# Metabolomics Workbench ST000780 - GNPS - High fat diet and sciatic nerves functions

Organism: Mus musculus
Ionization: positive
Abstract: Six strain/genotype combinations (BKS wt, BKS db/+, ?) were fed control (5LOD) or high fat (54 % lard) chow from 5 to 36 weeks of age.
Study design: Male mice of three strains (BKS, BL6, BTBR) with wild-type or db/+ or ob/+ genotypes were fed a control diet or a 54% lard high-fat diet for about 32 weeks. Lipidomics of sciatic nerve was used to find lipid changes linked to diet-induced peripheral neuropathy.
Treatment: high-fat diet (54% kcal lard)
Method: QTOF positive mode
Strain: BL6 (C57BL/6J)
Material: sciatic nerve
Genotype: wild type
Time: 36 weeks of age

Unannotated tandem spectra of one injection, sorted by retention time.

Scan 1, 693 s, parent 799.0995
217.018 : 56, 411.047 : 100, 605.076 : 30, 799.103 : 18

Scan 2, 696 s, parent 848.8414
505.500 : 5, 519.513 : 10, 533.530 : 19, 549.485 : 42, 549.559 : 26,
551.502 : 27, 561.562 : 6, 563.573 : 4, 575.500 : 100, 575.572 : 27,
577.516 : 38, 577.590 : 76, 589.590 : 6, 591.598 : 4, 603.531 : 8,
848.834 : 99

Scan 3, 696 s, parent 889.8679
59.063 : 16, 548.547 : 2, 549.527 : 1, 562.568 : 2, 575.487 : 1,
588.565 : 1, 589.518 : 5, 589.585 : 3, 589.611 : 1, 590.523 : 8,
590.575 : 1, 590.595 : 6, 592.539 : 2, 592.558 : 1, 601.503 : 1,
602.523 : 3, 602.586 : 1, 603.530 : 3, 603.604 : 1, 604.526 : 3,
604.547 : 1, 604.609 : 2, 618.623 : 2, 704.648 : 1, 704.681 : 1,
831.675 : 1, 889.864 : 100

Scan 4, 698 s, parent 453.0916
217.018 : 29, 259.065 : 100, 453.092 : 33

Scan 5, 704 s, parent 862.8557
519.513 : 3, 533.527 : 20, 535.542 : 4, 547.544 : 4, 561.558 : 5,
563.574 : 26, 575.573 : 3, 577.589 : 3, 589.590 : 21, 591.605 : 60,
862.855 : 100

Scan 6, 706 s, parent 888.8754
533.528 : 8, 545.529 : 2, 547.544 : 3, 559.545 : 3, 561.558 : 8,
589.519 : 4, 589.590 : 41, 591.605 : 6, 601.522 : 2, 603.534 : 2,
603.605 : 3, 617.622 : 41, 871.847 : 4, 888.869 : 100

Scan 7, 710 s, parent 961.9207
59.062 : 3, 100.114 : 1, 754.548 : 2, 837.693 : 2, 879.737 : 26,
926.752 : 2, 944.809 : 3, 958.842 : 1, 961.915 : 100

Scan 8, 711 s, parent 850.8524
521.530 : 6, 535.544 : 6, 549.559 : 5, 551.501 : 39, 563.574 : 8,
576.506 : 7, 577.517 : 100, 577.591 : 19, 591.605 : 10

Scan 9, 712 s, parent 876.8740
533.529 : 11, 547.545 : 11, 561.561 : 7, 575.503 : 6, 576.506 : 6,
577.518 : 100, 577.589 : 26, 579.531 : 6, 589.593 : 7, 591.606 : 6,
603.534 : 62, 603.604 : 8, 605.622 : 35, 876.867 : 57

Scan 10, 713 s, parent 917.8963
59.063 : 21, 604.540 : 1, 618.559 : 1, 835.668 : 3, 914.881 : 1,
917.891 : 100

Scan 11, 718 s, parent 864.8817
507.513 : 3, 521.529 : 10, 535.544 : 28, 549.559 : 15, 563.575 : 11,
565.517 : 4, 577.517 : 5, 577.592 : 21, 591.531 : 4, 591.606 : 52,
605.621 : 18, 619.637 : 3, 782.564 : 7, 864.872 : 100

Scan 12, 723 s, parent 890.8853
533.528 : 5, 535.542 : 3, 547.544 : 11, 561.558 : 20, 563.573 : 3,
575.575 : 6, 589.590 : 3, 591.535 : 2, 591.605 : 41, 603.605 : 5,
605.620 : 6, 617.620 : 10, 619.637 : 24, 873.860 : 3, 890.886 : 100

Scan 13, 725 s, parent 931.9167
59.063 : 5, 100.113 : 1, 184.074 : 1, 603.525 : 1, 604.537 : 2,
631.564 : 1, 632.562 : 3, 632.644 : 1, 872.709 : 1, 873.710 : 11,
928.916 : 1, 931.908 : 100

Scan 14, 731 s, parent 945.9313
59.063 : 12, 88.077 : 1, 846.683 : 1, 857.702 : 1, 863.681 : 1,
885.589 : 1, 886.018 : 1, 887.707 : 1, 887.731 : 1, 942.832 : 1,
942.907 : 1, 945.925 : 100

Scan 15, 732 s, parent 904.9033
547.543 : 5, 549.562 : 2, 561.559 : 17, 575.576 : 15, 577.591 : 2,
589.589 : 4, 591.607 : 2, 603.533 : 15, 603.608 : 1, 604.536 : 13,
605.544 : 33, 605.621 : 31, 607.561 : 1, 617.624 : 4, 619.638 : 3,
631.566 : 1, 631.637 : 3, 633.653 : 9, 887.796 : 2, 887.879 : 3,
904.897 : 100

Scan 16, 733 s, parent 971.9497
59.063 : 9, 88.076 : 2, 100.109 : 1, 184.073 : 1, 601.527 : 1,
622.274 : 1, 640.294 : 1, 839.861 : 1, 846.535 : 3, 851.813 : 1,
864.582 : 1, 872.704 : 11, 872.729 : 2, 876.606 : 4, 888.630 : 1,
893.972 : 1, 904.716 : 1, 906.633 : 1, 906.670 : 1, 911.562 : 2,
911.621 : 1, 911.694 : 2, 911.790 : 1, 918.689 : 1, 936.692 : 1,
968.840 : 1, 971.947 : 100

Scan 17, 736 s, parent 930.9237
100.112 : 3, 184.073 : 4, 559.547 : 3, 561.555 : 4, 573.561 : 5,
575.574 : 13, 587.573 : 7, 589.590 : 6, 601.589 : 4, 603.533 : 10,
603.609 : 5, 617.623 : 4, 629.546 : 2, 630.554 : 2, 631.563 : 16,
631.637 : 35, 633.654 : 3, 645.650 : 4, 659.669 : 14, 872.708 : 46,
913.894 : 4, 930.913 : 100

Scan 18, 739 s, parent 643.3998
87.046 : 1, 89.061 : 3, 133.086 : 6, 177.112 : 5, 195.037 : 5,
196.040 : 1, 221.137 : 2, 253.088 : 4, 341.302 : 2, 342.309 : 3,
373.064 : 2, 390.070 : 2, 391.066 : 1, 407.278 : 1, 448.994 : 2,
449.022 : 2, 449.333 : 1, 449.357 : 2, 567.060 : 1, 567.095 : 2,
608.566 : 18, 626.371 : 1, 626.399 : 2, 634.890 : 19, 641.345 : 1,
643.406 : 100

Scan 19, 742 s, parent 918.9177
59.063 : 7, 547.543 : 3, 561.560 : 13, 563.576 : 5, 575.575 : 31,
577.587 : 2, 589.591 : 18, 591.607 : 3, 603.607 : 5, 605.621 : 3,
617.623 : 2, 619.639 : 36, 631.639 : 6, 633.654 : 3, 645.653 : 7,
647.668 : 5, 831.586 : 4, 836.665 : 2, 901.900 : 5, 918.919 : 100

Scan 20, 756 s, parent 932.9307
547.545 : 2, 561.559 : 8, 563.576 : 1, 575.575 : 17, 577.590 : 3,
589.590 : 28, 591.606 : 1, 603.605 : 10, 605.622 : 2, 617.616 : 2,
619.637 : 2, 633.580 : 2, 633.654 : 19, 645.654 : 2, 647.669 : 2,
659.666 : 2, 661.683 : 3, 874.720 : 4, 915.901 : 3, 932.935 : 100

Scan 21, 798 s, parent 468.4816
100.111 : 1, 195.040 : 1, 283.169 : 2, 323.314 : 1, 380.389 : 22,
394.398 : 6, 397.413 : 2, 411.443 : 1, 433.322 : 1, 451.460 : 17,
468.488 : 100

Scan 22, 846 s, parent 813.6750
184.073 : 24, 207.998 : 1, 628.537 : 2, 795.673 : 2, 813.681 : 100

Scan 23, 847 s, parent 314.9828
59.064 : 7, 80.948 : 3, 93.071 : 4, 97.996 : 4, 98.975 : 5,
104.995 : 4, 120.983 : 6, 128.952 : 6, 149.060 : 9, 159.032 : 13,
168.987 : 5, 170.914 : 5, 194.955 : 12, 194.965 : 5, 195.040 : 7,
195.136 : 5, 219.053 : 4, 219.089 : 4, 227.023 : 16, 227.153 : 5,
232.936 : 9, 232.993 : 19, 254.908 : 5, 254.975 : 20, 255.002 : 11,
255.020 : 5, 255.064 : 16, 256.968 : 31, 262.225 : 4, 272.969 : 5,
279.229 : 14, 280.229 : 6, 297.057 : 7, 297.242 : 7, 298.276 : 5,
314.987 : 100

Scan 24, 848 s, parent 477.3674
59.063 : 98, 105.035 : 20, 195.036 : 92, 217.014 : 38, 223.027 : 44,
227.006 : 18, 237.081 : 20, 238.997 : 16, 241.106 : 33, 259.067 : 17,
269.035 : 37, 283.198 : 20, 283.220 : 41, 303.055 : 14, 313.054 : 21,
314.984 : 48, 345.095 : 28, 356.921 : 22, 356.953 : 15, 356.967 : 27,
357.004 : 22, 357.150 : 16, 372.944 : 23, 372.982 : 25, 405.130 : 16,
416.967 : 21, 416.997 : 37, 417.057 : 100, 417.150 : 47, 417.226 : 15,
418.153 : 24, 433.050 : 22, 440.884 : 14, 460.276 : 49, 460.303 : 17,
460.335 : 20

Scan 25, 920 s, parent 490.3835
83.087 : 5, 100.113 : 77, 116.968 : 6, 195.036 : 47, 196.038 : 22,
237.083 : 66, 238.087 : 61, 296.137 : 13, 385.994 : 4, 432.115 : 7,
455.341 : 9, 473.285 : 7, 490.386 : 100

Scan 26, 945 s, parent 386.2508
59.062 : 6, 83.088 : 7, 100.113 : 65, 195.036 : 3, 217.017 : 3,
239.001 : 17, 265.955 : 4, 281.903 : 5, 290.933 : 6, 323.970 : 6,
325.895 : 5, 325.960 : 9, 327.077 : 21, 344.130 : 4, 351.326 : 3,
368.339 : 13, 369.126 : 29, 369.184 : 3, 369.247 : 6, 369.278 : 6,
369.388 : 5, 386.253 : 100

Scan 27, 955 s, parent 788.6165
184.073 : 15, 603.535 : 12, 788.610 : 100

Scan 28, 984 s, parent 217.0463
54.988 : 5, 98.975 : 100, 157.020 : 7, 158.013 : 73

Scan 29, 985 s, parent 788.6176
184.073 : 17, 603.531 : 14, 788.611 : 100

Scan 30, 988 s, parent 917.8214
59.063 : 5, 195.034 : 1, 603.531 : 1, 605.555 : 1, 723.477 : 1,
734.617 : 1, 776.575 : 4, 803.728 : 1, 810.608 : 4, 818.630 : 1,
822.460 : 5, 830.570 : 3, 834.503 : 1, 835.620 : 1, 835.664 : 5,
840.475 : 1, 854.491 : 2, 854.520 : 1, 857.484 : 2, 857.565 : 3,
857.749 : 2, 882.590 : 1, 900.491 : 2, 917.825 : 100
